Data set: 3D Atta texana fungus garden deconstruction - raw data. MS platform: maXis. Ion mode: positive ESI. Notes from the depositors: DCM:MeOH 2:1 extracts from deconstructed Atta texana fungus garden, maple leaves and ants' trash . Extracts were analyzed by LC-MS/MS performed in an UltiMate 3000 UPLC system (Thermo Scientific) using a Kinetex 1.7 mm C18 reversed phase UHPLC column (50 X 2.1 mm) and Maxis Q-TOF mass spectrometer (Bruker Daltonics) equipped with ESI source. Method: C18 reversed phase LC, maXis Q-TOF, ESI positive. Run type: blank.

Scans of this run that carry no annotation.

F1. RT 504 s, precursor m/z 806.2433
  132.099[66]
  146.980[152]
  184.069[154]
  189.011[54]
  223.063[144]
  224.064[66]
  225.041[92]
  239.233[59]
  281.053[55]
  299.059[241]
  301.140[222]
  302.142[79]
  355.068[203]
  359.029[87]
  373.075[71]
  413.265[1000]
  414.268[323]
  668.965[71]

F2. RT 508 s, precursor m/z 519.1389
  149.042[116]
  167.053[586]
  168.052[101]
  223.063[107]
  225.042[349]
  226.042[62]
  239.093[209]
  281.049[146]
  283.029[106]
  299.060[1000]
  300.061[292]
  301.058[96]
  326.962[56]
  344.976[249]
  345.979[73]
  346.975[52]
  359.028[86]
  415.031[74]

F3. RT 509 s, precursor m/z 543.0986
  121.095[26]
  205.118[41]
  223.058[62]
  225.045[104]
  226.040[65]
  227.039[74]
  228.039[50]
  239.097[26]
  244.852[25]
  245.020[29]
  299.058[60]
  300.056[70]
  300.923[26]
  301.062[75]
  302.059[58]
  345.974[37]
  524.421[34]
  543.101[1000]

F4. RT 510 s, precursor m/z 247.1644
  107.061[272]
  111.068[53]
  124.085[1000]
  133.097[56]
  147.086[54]
  148.084[477]
  149.087[51]
  165.109[70]
  166.070[53]
  186.013[60]
  229.216[62]

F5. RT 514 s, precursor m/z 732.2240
  98.981[90]
  109.089[71]
  155.004[86]
  167.052[177]
  184.071[1000]
  239.088[117]
  239.231[79]
  265.247[161]
  313.268[133]
  359.038[74]
  395.027[69]
  460.981[75]
  573.487[270]
  574.491[135]
  577.509[84]
  589.530[100]
  589.574[82]
  590.568[76]

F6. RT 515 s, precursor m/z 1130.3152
  167.052[233]
  225.043[307]
  239.092[948]
  240.097[147]
  295.104[303]
  299.059[663]
  300.062[248]
  355.069[1000]
  356.069[347]
  357.066[316]
  359.026[489]
  360.027[185]
  374.078[174]
  415.036[201]
  429.086[637]
  430.091[340]
  431.086[240]
  503.108[150]

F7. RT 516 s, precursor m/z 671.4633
  95.083[237]
  109.098[325]
  119.083[251]
  167.052[1000]
  225.039[498]
  239.096[520]
  239.231[347]
  243.210[229]
  261.215[731]
  299.060[382]
  313.269[389]
  355.073[298]
  418.995[656]
  475.004[253]
  573.484[889]
  574.493[590]
  575.506[515]
  577.517[256]

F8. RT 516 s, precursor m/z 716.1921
  123.114[78]
  223.059[72]
  239.233[101]
  262.251[222]
  263.251[156]
  280.264[60]
  282.280[115]
  355.068[80]
  534.489[124]
  573.489[157]
  575.502[1000]
  576.506[290]
  577.513[239]
  599.499[117]
  603.543[65]
  621.482[113]
  696.669[85]
  714.658[58]

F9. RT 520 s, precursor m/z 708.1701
  167.053[52]
  223.061[94]
  224.061[61]
  225.056[61]
  285.008[64]
  287.006[57]
  299.060[87]
  300.061[65]
  301.058[123]
  355.068[86]
  356.068[105]
  357.067[205]
  358.067[92]
  359.064[56]
  360.027[53]
  361.028[112]
  362.027[58]
  708.169[1000]

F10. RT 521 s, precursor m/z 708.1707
  223.062[114]
  224.061[82]
  225.039[62]
  225.058[50]
  226.043[65]
  299.068[63]
  300.055[82]
  301.060[135]
  355.067[64]
  356.069[99]
  357.067[150]
  358.067[116]
  359.060[80]
  360.026[67]
  361.028[69]
  362.023[53]
  373.096[57]
  708.170[1000]

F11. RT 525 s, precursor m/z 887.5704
  531.239[138]
  532.245[61]
  548.241[51]
  549.247[90]
  559.230[126]
  560.234[33]
  590.252[32]
  591.259[1000]
  592.263[412]
  593.264[83]
  607.255[50]
  608.261[209]
  609.268[520]
  610.276[198]
  611.279[50]
  869.557[70]
  870.560[31]
  887.576[118]

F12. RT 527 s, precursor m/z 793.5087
  147.063[15]
  184.070[50]
  198.971[38]
  201.113[15]
  239.249[15]
  355.068[18]
  357.057[13]
  481.276[70]
  501.100[16]
  535.329[34]
  573.484[29]
  575.499[53]
  576.512[14]
  577.526[51]
  578.534[18]
  681.382[32]
  791.488[22]
  793.506[1000]

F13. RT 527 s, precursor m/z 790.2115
  184.071[1000]
  185.077[150]
  195.000[140]
  198.975[91]
  201.112[68]
  223.061[75]
  259.207[76]
  299.061[105]
  313.232[189]
  314.252[69]
  355.075[74]
  401.220[102]
  481.282[132]
  513.351[82]
  573.494[102]
  575.493[198]
  681.387[132]
  788.466[69]

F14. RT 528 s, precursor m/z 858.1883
  167.054[91]
  223.061[102]
  283.019[670]
  284.006[90]
  285.012[151]
  299.061[146]
  300.069[111]
  355.071[145]
  356.066[183]
  357.068[286]
  358.066[218]
  359.023[96]
  361.026[212]
  373.094[147]
  374.080[103]
  430.084[106]
  431.090[91]
  858.189[1000]

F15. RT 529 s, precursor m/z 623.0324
  269.934[68]
  287.945[65]
  289.940[66]
  331.952[80]
  333.949[60]
  351.960[109]
  353.951[63]
  393.969[265]
  395.964[61]
  413.976[174]
  415.972[141]
  455.985[212]
  475.991[217]
  477.989[419]
  540.006[1000]
  541.006[101]
  558.018[421]
  623.032[869]

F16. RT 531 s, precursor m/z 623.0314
  269.933[45]
  289.943[58]
  331.953[126]
  351.957[110]
  353.951[57]
  391.972[57]
  393.968[163]
  413.975[166]
  415.969[160]
  455.987[160]
  457.979[58]
  475.997[204]
  477.989[400]
  478.989[57]
  540.007[1000]
  541.008[101]
  558.017[303]
  623.034[808]

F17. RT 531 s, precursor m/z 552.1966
  167.052[84]
  223.062[554]
  224.062[97]
  225.042[734]
  226.041[117]
  239.094[219]
  281.051[115]
  285.008[448]
  286.008[72]
  299.060[1000]
  300.060[206]
  301.058[99]
  303.017[139]
  355.068[495]
  356.070[172]
  357.069[91]
  359.026[179]
  360.028[77]

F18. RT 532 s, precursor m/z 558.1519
  173.997[100]
  185.121[96]
  207.113[105]
  223.074[160]
  224.062[119]
  225.042[144]
  226.056[97]
  227.040[217]
  228.045[152]
  230.016[132]
  241.189[117]
  287.005[155]
  288.012[114]
  299.059[204]
  300.053[208]
  300.078[112]
  301.060[337]
  558.153[1000]

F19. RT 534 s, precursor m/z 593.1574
  167.053[362]
  223.062[155]
  225.041[367]
  239.093[590]
  240.093[121]
  266.998[133]
  281.050[131]
  285.008[861]
  286.008[227]
  287.006[104]
  299.060[1000]
  300.061[224]
  303.018[256]
  344.976[114]
  355.068[749]
  356.070[298]
  357.066[125]
  418.993[262]

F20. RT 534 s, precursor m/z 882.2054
  149.043[50]
  167.053[82]
  225.045[50]
  305.977[75]
  478.950[64]
  531.239[146]
  549.253[72]
  559.240[77]
  591.257[1000]
  594.942[74]
  596.924[46]
  607.253[140]
  608.263[183]
  608.987[158]
  609.271[438]
  625.984[61]
  683.002[75]
  869.567[61]

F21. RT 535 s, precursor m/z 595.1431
  167.051[460]
  168.051[115]
  223.063[440]
  225.040[532]
  227.043[120]
  239.091[453]
  281.049[116]
  285.007[655]
  287.006[150]
  299.062[1000]
  300.060[171]
  301.059[165]
  303.018[158]
  344.975[154]
  355.069[636]
  356.071[232]
  357.071[181]
  418.989[501]

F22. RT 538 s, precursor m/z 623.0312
  125.988[54]
  287.947[68]
  289.941[98]
  329.955[82]
  331.951[126]
  351.962[83]
  353.955[57]
  393.971[194]
  413.976[164]
  415.971[163]
  455.987[259]
  457.980[66]
  475.993[203]
  477.991[397]
  540.005[1000]
  541.009[120]
  558.018[328]
  623.032[845]

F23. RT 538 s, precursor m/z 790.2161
  168.052[83]
  184.072[1000]
  185.068[97]
  194.995[170]
  198.971[227]
  225.043[85]
  237.076[110]
  239.090[97]
  281.049[103]
  337.275[84]
  355.066[99]
  419.993[89]
  420.995[84]
  489.047[76]
  573.488[272]
  575.506[136]
  576.524[93]
  577.515[146]

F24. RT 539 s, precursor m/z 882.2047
  149.042[68]
  167.054[231]
  239.094[103]
  299.059[105]
  344.971[73]
  478.961[64]
  531.241[149]
  549.250[92]
  559.228[116]
  591.258[1000]
  594.939[186]
  595.936[93]
  607.256[128]
  608.261[190]
  608.985[72]
  609.271[392]
  610.986[65]
  683.009[89]

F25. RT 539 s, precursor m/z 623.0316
  287.946[56]
  289.940[76]
  290.921[56]
  331.953[101]
  351.959[52]
  373.961[56]
  393.970[217]
  413.977[147]
  415.971[160]
  455.987[174]
  457.983[93]
  475.994[213]
  477.989[323]
  540.006[1000]
  541.011[153]
  558.017[311]
  559.023[55]
  623.032[964]

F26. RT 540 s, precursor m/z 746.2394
  121.100[137]
  167.052[1000]
  168.048[143]
  184.070[206]
  195.000[726]
  225.040[160]
  239.096[357]
  299.056[166]
  355.070[193]
  415.039[190]
  418.997[298]
  460.951[182]
  478.963[173]
  534.968[650]
  535.973[391]
  573.487[306]
  575.503[263]
  577.515[223]

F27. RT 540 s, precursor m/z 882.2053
  167.052[405]
  239.092[232]
  299.059[141]
  531.231[104]
  549.253[95]
  559.231[104]
  591.260[1000]
  594.943[166]
  595.941[149]
  596.933[112]
  607.245[109]
  608.260[104]
  608.983[83]
  609.269[443]
  669.958[105]
  683.009[104]
  684.999[124]
  869.567[110]

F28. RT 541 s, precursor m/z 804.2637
  167.053[573]
  223.061[249]
  225.039[267]
  239.092[370]
  285.009[299]
  299.060[821]
  300.061[249]
  301.059[166]
  344.975[164]
  355.068[1000]
  356.071[426]
  357.065[205]
  359.027[704]
  360.028[195]
  371.100[385]
  372.104[200]
  429.089[271]
  541.120[166]

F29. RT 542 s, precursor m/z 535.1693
  149.046[130]
  167.052[670]
  221.082[121]
  223.063[312]
  225.041[833]
  226.042[181]
  227.039[150]
  239.093[1000]
  240.092[144]
  241.091[117]
  266.995[138]
  281.050[116]
  285.007[534]
  299.060[541]
  303.017[163]
  344.973[210]
  355.070[489]
  359.029[376]

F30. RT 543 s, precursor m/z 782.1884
  223.061[83]
  225.052[41]
  285.008[50]
  287.005[51]
  299.060[108]
  300.060[67]
  301.058[98]
  355.068[154]
  356.069[141]
  357.066[192]
  358.066[91]
  359.027[74]
  360.028[66]
  361.025[102]
  372.099[45]
  373.095[56]
  431.085[55]
  782.188[1000]
